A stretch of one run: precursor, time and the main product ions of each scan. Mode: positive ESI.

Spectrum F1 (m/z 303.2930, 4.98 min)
main peaks	240.224 241.213 242.211

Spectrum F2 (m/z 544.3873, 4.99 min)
main peaks	457.415 465.968 485.475 526.276 527.495 533.178
other peaks	205.942 221.156 288.271 327.894 433.278 460.347 461.947 486.424 491.049 494.319 502.024 518.815

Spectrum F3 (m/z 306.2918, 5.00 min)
main peaks	83.073 91.087 125.073 178.106 207.219 233.233 288.291 289.172 290.077
other peaks	120.132 141.134 172.066 179.192 221.261 230.207 273.905

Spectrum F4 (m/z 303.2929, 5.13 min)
main peaks	241.237 242.240
other peaks	149.991 156.881 184.834 197.970 206.913 220.971 240.233

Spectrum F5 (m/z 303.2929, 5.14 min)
main peaks	240.240 241.267 242.239

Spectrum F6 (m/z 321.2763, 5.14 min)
main peaks	151.084 238.170 251.031 261.261 276.159 303.229
other peaks	83.059 156.113 178.117 179.114 181.098 189.176 195.096 202.200 231.944 235.000 263.220 280.111

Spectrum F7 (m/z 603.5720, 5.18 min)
main peaks	265.315 585.271 586.442
other peaks	251.751 313.364 323.326 339.400 404.840 465.496 521.334 525.009 529.603 542.384 544.107 545.200 571.342 580.141 594.981

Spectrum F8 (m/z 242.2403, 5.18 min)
main peaks	241.237 242.122 242.240
other peaks	241.192 241.207 241.216 242.089 242.177 242.216 242.288

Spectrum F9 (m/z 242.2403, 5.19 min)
main peaks	80.935 156.071 224.286 225.282
other peaks	72.058 127.165 150.177 154.121 170.188 178.112

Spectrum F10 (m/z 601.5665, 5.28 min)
main peaks	301.332 519.286 543.269 583.220 584.383
other peaks	345.240 357.212 361.213 408.971 416.221 450.155 451.372 507.353 528.579 540.562 541.327 565.381 570.326

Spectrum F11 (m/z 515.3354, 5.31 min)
main peaks	377.317 497.384 498.369 506.688
other peaks	264.975 301.190 321.803 355.140 357.125 365.676 428.413 433.034 436.726 437.434 455.330 457.331 458.291 496.566

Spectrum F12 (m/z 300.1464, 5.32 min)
main peaks	300.146
other peaks	130.123 143.960 162.959 201.170

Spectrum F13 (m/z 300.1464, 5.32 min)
main peaks	242.018 268.311 282.224 283.233
other peaks	82.103 90.037 118.091 125.095 200.099 212.230 220.251 229.198 230.167 240.090 244.306 254.985 258.815 281.328

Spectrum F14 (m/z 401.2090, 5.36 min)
main peaks	343.270 365.423 383.189 384.209
other peaks	105.027 197.042 201.046 204.792 257.280 299.180 301.148 310.346 319.016 341.253 360.373 369.385 373.268 392.788

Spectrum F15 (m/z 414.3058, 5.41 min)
main peaks	88.099 397.317
other peaks	173.146 271.295 282.287 295.135 327.381 340.377 356.349 357.141 386.780 395.713 396.360

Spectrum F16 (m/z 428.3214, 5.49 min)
main peaks	341.113 343.252 347.128 371.089 410.314 411.275 419.291 420.084
other peaks	261.108 327.286 329.245 332.173 346.293 347.817 355.087 368.314 383.289 392.394

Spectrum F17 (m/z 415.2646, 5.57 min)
main peaks	119.126 218.998 325.245 357.170 383.001 397.418 398.342
other peaks	127.016 132.950 267.232 272.252 286.844 311.216 355.220 371.133 379.255 387.351 406.348

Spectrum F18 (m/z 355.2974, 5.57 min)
main peaks	100.000 108.880 114.910 123.131 125.853 135.082 149.061 183.945

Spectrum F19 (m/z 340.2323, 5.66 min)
main peaks	142.940 281.249
other peaks	99.999 106.860 217.253 249.110 293.194 313.103 328.877

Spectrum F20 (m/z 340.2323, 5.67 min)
main peaks	178.174 248.264 264.314 280.186 281.316 322.332 323.375 325.017
other peaks	145.008 165.139 233.254 247.311 265.305 266.285 294.291 298.176 308.277 331.919

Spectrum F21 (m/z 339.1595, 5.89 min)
main peaks	142.925 321.390
other peaks	93.059 95.082 111.111 121.154 123.064 125.139 137.158 205.950 207.266 247.219 251.222 269.167 278.322 279.204 283.093 303.348

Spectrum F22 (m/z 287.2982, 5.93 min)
main peaks	242.240 287.298
other peaks	177.068 240.233 241.237

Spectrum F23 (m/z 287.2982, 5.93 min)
main peaks	241.265 242.250
other peaks	240.223

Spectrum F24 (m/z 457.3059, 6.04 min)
main peaks	101.074 103.074 204.075 212.948 258.034 271.076 296.918 323.994 457.312
other peaks	135.162

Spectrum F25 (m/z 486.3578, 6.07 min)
main peaks	399.188 469.315
other peaks	240.831 292.270 348.305 359.367 360.250 363.143 428.198 468.383 477.407

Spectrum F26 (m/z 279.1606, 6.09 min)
main peaks	149.024

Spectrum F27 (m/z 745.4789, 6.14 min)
main peaks	291.807 315.265 437.186 457.304 475.447 535.043 542.398 545.597 583.248 585.472 625.379 655.421 663.018 685.196 686.591 687.427 712.519 727.556

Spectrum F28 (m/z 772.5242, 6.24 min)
main peaks	184.122 185.196 438.376 567.729 570.201 603.663 667.609 685.518 687.608 690.064 691.428 714.281 729.172 736.602 746.254 754.426 755.648 763.616

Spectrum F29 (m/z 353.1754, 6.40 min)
main peaks	142.908 335.325 336.390
other peaks	87.105 123.057 171.163 177.130 189.788 194.216 205.118 211.240 212.256 216.201 259.302 280.740 291.262 325.367 334.174

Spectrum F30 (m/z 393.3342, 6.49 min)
main peaks	155.007 333.330 347.142 361.291 375.374
other peaks	108.960 148.918 150.096 165.046 173.142 200.004 300.943 305.204 306.292 335.242 348.333 357.283 376.305

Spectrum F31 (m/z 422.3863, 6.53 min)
main peaks	335.269
other peaks	240.080 278.137 343.365 354.198 362.346 376.185 404.324 405.290 413.288 414.247

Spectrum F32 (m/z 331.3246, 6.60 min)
main peaks	269.268 270.271
other peaks	268.265

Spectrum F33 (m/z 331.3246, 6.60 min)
main peaks	269.303 270.261
other peaks	268.312

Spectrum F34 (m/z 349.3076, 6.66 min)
main peaks	125.137 149.145 151.109 191.160 203.140 218.249 233.176 247.187 257.257 265.169 270.307 291.221 305.245 311.386 313.134 331.345 332.228 340.124

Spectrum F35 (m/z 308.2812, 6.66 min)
main peaks	95.976 116.013 129.074 171.121 176.112 210.204 213.047 250.021 280.955

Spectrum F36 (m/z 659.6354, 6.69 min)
main peaks	353.247 460.445 473.351 577.231 587.703 601.352 636.606 641.617 642.551
other peaks	169.080 328.147 331.393 478.730 535.505 559.511 565.613 569.526 599.305

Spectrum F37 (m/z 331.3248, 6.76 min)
main peaks	269.269 270.272
other peaks	115.087 116.091 131.091 147.114 148.117 242.240 268.265

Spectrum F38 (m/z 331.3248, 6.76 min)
main peaks	268.335 269.312 270.294
other peaks	115.095

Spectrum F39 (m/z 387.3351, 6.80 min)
main peaks	329.312 369.250
other peaks	151.185 203.063 218.012 227.227 256.276 277.259 286.171 305.034 305.981 327.314 328.244 331.398 342.235 345.367 351.221 370.255

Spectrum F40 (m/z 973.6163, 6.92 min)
main peaks	476.439 593.562 626.128 663.282 702.345 820.667 839.470 855.817 888.222 891.432 913.522 955.636 956.581
other peaks	586.849 778.532 797.624 929.292 938.580

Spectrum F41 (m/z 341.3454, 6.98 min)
main peaks	84.018 85.020
other peaks	108.131 114.107 115.100 116.158 266.317 267.303 268.307 291.253 292.352 322.309 323.338

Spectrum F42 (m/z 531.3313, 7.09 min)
main peaks	344.171 389.217 390.318 471.231 472.413 473.263 503.331 512.328
other peaks	264.286 291.228 311.126 360.225 443.360 444.353 449.057 485.381 513.302 514.447

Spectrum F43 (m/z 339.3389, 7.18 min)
main peaks	84.062 321.279
other peaks	114.107 153.179 191.090 226.219 265.180 266.322 270.282 322.333

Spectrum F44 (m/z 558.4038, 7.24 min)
main peaks	295.161 457.161
other peaks	417.326 419.319 420.453 455.905 539.681

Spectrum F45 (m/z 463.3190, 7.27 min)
main peaks	383.315
other peaks	92.883 100.003 100.112 118.910 123.990 124.878 125.920 161.061 168.013 168.130 174.184 197.191 208.141 398.868 420.219

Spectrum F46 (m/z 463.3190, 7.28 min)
main peaks	383.284
other peaks	363.243 383.888 403.344 405.165 444.320 445.409 446.160

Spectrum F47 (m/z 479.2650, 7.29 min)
main peaks	318.126 367.079
other peaks	156.082 157.028 205.087 317.125 319.143 461.260

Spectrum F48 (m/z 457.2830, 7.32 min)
main peaks	295.184 397.344 399.270 421.218 439.250 440.407
other peaks	209.249 217.253 332.338 338.313 339.078 357.301 372.258 375.023 393.250 396.478 398.205 405.268

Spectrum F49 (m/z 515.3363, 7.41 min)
main peaks	104.108 184.075 277.165 295.174
other peaks	93.876 122.870 192.862 245.135 265.969 399.387

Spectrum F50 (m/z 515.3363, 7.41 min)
main peaks	295.161 457.400
other peaks	184.152 377.423 455.381 456.714 459.360 496.531 497.427 498.458

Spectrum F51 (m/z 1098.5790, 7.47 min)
main peaks	419.162 569.283 703.275 987.436
other peaks	475.347 569.944 609.259 688.523 760.355 812.544 853.320 985.680 1016.349 1054.168 1055.228 1058.295 1063.355 1080.694

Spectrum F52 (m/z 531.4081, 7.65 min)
main peaks	184.075 185.078 186.079
other peaks	104.108

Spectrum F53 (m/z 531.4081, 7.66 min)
main peaks	184.044 185.017 512.376 513.381
other peaks	186.006 503.283 511.542

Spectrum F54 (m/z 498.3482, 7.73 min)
main peaks	184.029 479.344 480.327
other peaks	104.041 105.049 185.036 186.014 478.338

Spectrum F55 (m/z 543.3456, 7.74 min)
main peaks	215.165 283.280 485.395
other peaks	216.186 249.258 260.220 284.339 436.961 456.457 458.410 461.166 484.699 500.368 513.389 525.556 526.437 534.085 534.909

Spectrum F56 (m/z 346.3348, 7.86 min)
main peaks	135.124 254.305 272.341
other peaks	81.047 83.117 93.048 96.128 97.136 100.123 111.076 121.103 156.177 157.196 163.183 286.305 298.354 327.666 328.385

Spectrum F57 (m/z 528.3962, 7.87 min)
main peaks	104.108 184.075
other peaks	118.108 142.155 150.033 192.986 202.029 209.007 258.112 262.219 293.194 297.974 315.960 323.079 386.145 439.243 477.543 511.393

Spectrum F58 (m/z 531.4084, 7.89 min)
main peaks	104.108 184.075 185.078
other peaks	105.111 167.981 186.079 347.339 512.395 513.399 531.409

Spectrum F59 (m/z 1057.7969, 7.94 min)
main peaks	104.108 184.074 529.402
other peaks	258.112 346.335 511.392 530.406

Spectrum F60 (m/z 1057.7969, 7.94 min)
main peaks	529.708
other peaks	511.451 528.588 543.444 632.522

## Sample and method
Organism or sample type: Homo sapiens
MS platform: LTQ Orbitrap Velos
Strain: HEK293T
Material: cells
Treatment: viral protein NSP8 plasmid
Time: 48 h
Data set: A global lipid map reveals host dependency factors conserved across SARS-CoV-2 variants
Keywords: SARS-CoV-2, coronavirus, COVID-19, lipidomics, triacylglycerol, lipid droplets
